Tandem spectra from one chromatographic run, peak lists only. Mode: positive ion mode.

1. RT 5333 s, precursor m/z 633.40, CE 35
{"ions": [[463.90, 32], [520.74, 27], [535.35, 27], [586.84, 28], [593.24, 32], [596.88, 100], [601.30, 15], [616.06, 32]]}

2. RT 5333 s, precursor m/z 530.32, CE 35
{"ions": [[381.44, 5], [389.40, 31], [390.43, 60], [470.29, 17], [512.43, 36], [513.29, 100]]}

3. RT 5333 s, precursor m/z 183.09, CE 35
{"ions": [[128.89, 12], [146.32, 4], [146.95, 49], [164.88, 100]]}

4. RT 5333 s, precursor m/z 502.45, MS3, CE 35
{"ions": [[443.32, 100]]}

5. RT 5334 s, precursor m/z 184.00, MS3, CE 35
{"ions": [[59.84, 6], [86.02, 100], [124.87, 33], [166.13, 4]]}

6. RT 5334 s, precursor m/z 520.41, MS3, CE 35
{"ions": [[184.20, 17], [502.53, 100]]}

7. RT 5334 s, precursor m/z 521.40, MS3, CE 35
{"ions": [[159.15, 24], [184.06, 5], [503.51, 100]]}

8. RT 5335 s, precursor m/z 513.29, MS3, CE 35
{"ions": [[146.01, 87], [160.04, 9], [178.24, 9], [191.40, 23], [239.49, 19], [298.01, 48], [314.51, 9], [358.42, 7], [359.43, 39], [391.90, 8], [409.90, 44], [414.08, 5], [415.62, 26], [422.06, 12], [470.35, 100]]}

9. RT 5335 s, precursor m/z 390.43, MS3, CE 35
{"ions": [[144.08, 12], [168.94, 25], [171.02, 12], [173.12, 84], [185.13, 100], [188.17, 47], [190.25, 38], [215.36, 32], [216.33, 33], [256.28, 82], [278.32, 69], [298.44, 57], [372.49, 79]]}

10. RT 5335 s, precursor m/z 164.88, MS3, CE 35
{"ions": [[110.69, 5], [128.94, 25], [146.93, 100]]}

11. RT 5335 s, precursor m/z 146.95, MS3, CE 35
{"ions": [[69.01, 100], [110.97, 4], [128.94, 23]]}

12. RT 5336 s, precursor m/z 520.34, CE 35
{"ions": [[184.09, 14], [502.39, 100]]}

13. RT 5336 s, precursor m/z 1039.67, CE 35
{"ions": [[502.47, 38], [520.38, 100], [534.55, 8], [623.41, 12]]}

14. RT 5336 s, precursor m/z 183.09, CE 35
{"ions": [[128.88, 11], [146.92, 64], [164.97, 100]]}

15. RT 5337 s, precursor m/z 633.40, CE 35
{"ions": [[233.64, 23], [377.70, 86], [520.55, 100]]}

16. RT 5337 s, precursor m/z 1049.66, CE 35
{"ions": [[338.22, 62], [496.36, 48], [501.35, 97], [597.29, 52], [1033.00, 100]]}

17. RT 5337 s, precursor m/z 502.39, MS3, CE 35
{"ions": [[163.01, 4], [443.28, 100]]}

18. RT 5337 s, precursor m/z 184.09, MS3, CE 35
{"ions": [[85.84, 100], [125.00, 22]]}

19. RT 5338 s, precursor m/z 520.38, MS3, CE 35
{"ions": [[184.09, 24], [502.52, 100]]}

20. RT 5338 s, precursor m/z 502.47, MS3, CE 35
{"ions": [[147.24, 3], [162.90, 6], [443.23, 100]]}

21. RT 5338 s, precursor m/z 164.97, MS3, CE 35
{"ions": [[99.00, 4], [110.97, 4], [128.99, 24], [146.89, 100]]}

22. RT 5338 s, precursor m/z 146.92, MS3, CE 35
{"ions": [[54.73, 5], [68.83, 100], [100.95, 3], [110.84, 40], [118.86, 6], [128.04, 5], [128.90, 10], [131.20, 8]]}

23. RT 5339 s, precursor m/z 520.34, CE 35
{"ions": [[183.99, 13], [502.50, 100]]}

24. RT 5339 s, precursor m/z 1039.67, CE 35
{"ions": [[502.46, 32], [520.38, 100], [534.30, 11], [623.34, 16]]}

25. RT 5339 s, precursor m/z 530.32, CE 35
{"ions": [[297.37, 3], [389.34, 52], [469.37, 15], [487.40, 3], [512.35, 100]]}

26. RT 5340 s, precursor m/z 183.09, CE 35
{"ions": [[128.90, 10], [146.89, 46], [164.90, 100]]}

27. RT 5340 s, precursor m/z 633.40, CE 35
{"ions": [[256.39, 33], [281.48, 92], [422.26, 100], [456.21, 8], [520.50, 13], [521.19, 9], [555.43, 19], [599.15, 38], [615.81, 35], [616.94, 64]]}

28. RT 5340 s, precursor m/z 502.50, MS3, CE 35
{"ions": [[443.28, 100]]}

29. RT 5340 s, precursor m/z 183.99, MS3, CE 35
{"ions": [[86.00, 92], [124.95, 100], [184.04, 4]]}

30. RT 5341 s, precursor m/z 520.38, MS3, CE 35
{"ions": [[183.97, 16], [502.52, 100]]}

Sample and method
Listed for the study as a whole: food metagenome, blank sample
Mass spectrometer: LTQ-FT (Thermo Fisher Scientific)
This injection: food: Pork hum; organism: food metagenome
Data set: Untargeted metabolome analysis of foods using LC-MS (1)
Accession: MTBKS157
